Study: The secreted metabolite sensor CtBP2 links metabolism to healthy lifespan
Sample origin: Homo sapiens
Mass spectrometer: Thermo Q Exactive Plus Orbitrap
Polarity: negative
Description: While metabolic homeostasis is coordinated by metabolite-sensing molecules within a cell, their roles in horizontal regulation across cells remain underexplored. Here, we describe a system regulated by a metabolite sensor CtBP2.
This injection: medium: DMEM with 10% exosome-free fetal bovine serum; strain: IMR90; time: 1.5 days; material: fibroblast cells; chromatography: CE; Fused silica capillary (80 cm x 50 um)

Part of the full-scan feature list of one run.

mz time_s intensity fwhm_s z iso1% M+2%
279.049 603 9.0e3 2 - - -
241.093 603 7.1e3 2 - - -
76.970 604 1.6e4 4 - - -
427.016 604 5.5e3 4 - - -
94.981 604 4.6e4 8 - - -
76.970 605 1.5e4 5 - - -
464.937 606 3.3e4 5 1 5 3
562.913 606 2.0e4 5 - - -
98.974 606 7.1e3 3 - - -
171.006 606 3.2e5 5 1 3 1
268.983 606 1.0e5 5 1 3 2
366.960 606 6.6e4 5 1 4 4
343.020 606 2.9e4 4 1 10 -
440.997 606 1.9e4 4 - - -
75.562 606 1.7e4 4 - - -
538.974 606 9.1e3 4 - - -
660.890 606 7.0e3 5 - - -
636.950 606 6.4e3 4 - - -
253.050 607 9.2e3 5 - - -
243.062 608 5.1e3 5 - - -
382.042 609 5.7e3 4 - - -
677.930 609 3.5e4 4 1 12 -
775.908 609 1.1e4 4 - - -
699.912 609 8.1e3 3 - - -
98.974 609 7.2e3 11 - - -
88.040 610 2.7e4 2 - - -
601.935 610 1.8e4 4 - - -
75.561 610 1.7e4 7 - - -
683.931 610 1.0e4 5 1 15 -
579.954 610 1.3e5 5 1 11 4
503.959 610 4.9e4 4 1 6 5
585.954 610 4.6e4 6 1 13 3
505.988 610 2.9e4 6 1 13 -
73.029 610 1.2e4 22 - - -
812.972 610 6.8e3 3 - - -
734.460 610 6.4e3 3 - - -
628.942 610 5.8e3 3 - - -
292.474 611 5.9e4 7 - - -
801.981 611 8.7e3 3 - - -
292.975 611 7.9e3 5 - - -
